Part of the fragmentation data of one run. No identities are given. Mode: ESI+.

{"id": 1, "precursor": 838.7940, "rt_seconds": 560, "ms2": [[226.949, 47], [227.956, 18], [262.148, 15], [329.100, 14], [336.927, 15], [359.133, 15], [362.925, 81], [377.171, 15], [430.915, 100], [498.909, 24], [499.923, 16], [566.888, 16], [634.866, 14], [784.391, 15]]}

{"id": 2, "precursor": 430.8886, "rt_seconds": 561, "ms2": [[90.978, 13], [109.099, 13], [149.131, 11], [158.964, 100], [189.013, 11], [211.148, 9], [217.103, 11], [225.989, 9], [226.952, 38], [230.019, 15], [253.207, 8], [291.023, 11], [294.944, 9], [398.229, 9]]}

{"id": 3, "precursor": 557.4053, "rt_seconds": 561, "ms2": [[159.970, 49], [200.953, 75], [216.922, 79], [217.928, 47], [226.954, 100], [228.949, 42], [268.127, 56], [287.139, 54], [322.206, 42], [337.129, 43], [476.366, 41], [495.471, 56], [516.026, 57], [554.396, 51]]}

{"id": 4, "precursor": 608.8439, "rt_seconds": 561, "ms2": [[127.071, 10], [150.126, 12], [158.963, 12], [200.952, 100], [201.955, 9], [226.952, 16], [268.933, 10], [310.262, 10], [335.290, 9], [336.922, 17], [376.253, 11], [489.293, 9], [550.303, 12], [606.379, 13]]}

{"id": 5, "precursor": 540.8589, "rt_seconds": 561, "ms2": [[129.992, 12], [135.000, 13], [158.093, 12], [158.963, 14], [199.964, 11], [200.951, 100], [226.946, 11], [276.935, 12], [279.195, 11], [283.284, 13], [287.159, 16], [378.925, 11], [485.256, 11], [538.364, 22]]}

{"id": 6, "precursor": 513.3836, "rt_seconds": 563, "ms2": [[106.956, 84], [158.963, 79], [174.937, 76], [201.956, 90], [242.914, 73], [243.936, 86], [295.146, 76], [306.889, 86], [345.246, 81], [373.244, 94], [445.295, 100], [480.079, 79], [497.391, 79], [510.585, 94]]}

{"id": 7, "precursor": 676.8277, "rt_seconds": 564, "ms2": [[142.936, 15], [158.965, 13], [185.134, 13], [200.952, 100], [239.967, 12], [243.943, 15], [336.923, 56], [358.203, 12], [371.224, 12], [385.164, 12], [404.915, 12], [430.925, 28], [606.393, 15], [673.541, 13]]}

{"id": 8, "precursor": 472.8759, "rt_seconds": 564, "ms2": [[126.101, 12], [130.990, 16], [148.934, 12], [158.966, 15], [184.890, 13], [200.950, 100], [201.947, 15], [202.955, 17], [243.945, 16], [336.930, 13], [453.360, 15], [458.335, 13], [470.252, 19], [470.381, 18]]}

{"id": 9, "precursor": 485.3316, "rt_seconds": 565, "ms2": [[133.053, 57], [158.965, 66], [191.103, 52], [197.058, 62], [200.957, 68], [340.377, 70], [348.254, 58], [351.034, 91], [393.276, 48], [405.802, 52], [434.321, 100], [464.423, 49], [483.385, 58], [483.420, 51]]}

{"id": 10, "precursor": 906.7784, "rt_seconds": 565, "ms2": [[119.088, 19], [226.947, 44], [227.944, 19], [228.954, 21], [285.263, 18], [289.145, 18], [362.924, 75], [430.914, 100], [431.919, 20], [498.907, 55], [566.889, 18], [699.240, 20], [705.271, 21], [904.575, 24]]}

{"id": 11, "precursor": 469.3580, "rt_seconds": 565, "ms2": [[158.966, 39], [165.116, 27], [191.183, 35], [200.949, 100], [201.161, 29], [205.155, 21], [212.236, 27], [226.949, 23], [333.095, 21], [369.343, 31], [386.184, 47], [393.212, 27], [423.437, 23], [467.434, 28]]}

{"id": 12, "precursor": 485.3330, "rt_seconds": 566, "ms2": [[116.054, 43], [128.951, 57], [158.958, 55], [200.948, 100], [219.064, 40], [250.886, 55], [331.250, 48], [386.843, 57], [407.232, 47], [427.346, 73], [441.382, 40], [442.373, 38], [467.359, 46], [483.336, 65]]}

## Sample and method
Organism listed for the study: Scleractinia
Instrument: maXis
Preparation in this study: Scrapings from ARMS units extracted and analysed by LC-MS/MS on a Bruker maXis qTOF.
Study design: Scrapings from autonomous reef monitoring structures (ARMS) deployed around Papua New Guinea along a known pH gradient were profiled by LC-MS. The study aims to relate the metabolomes of the reef communities to the pH gradient.
Setting: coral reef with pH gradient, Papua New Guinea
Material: ARMS unit scrapings
Method: maXis qTOF LC-MS
Study: Papua New Guinea pH gradient ARMS
Keywords: marine, coral, ARMS
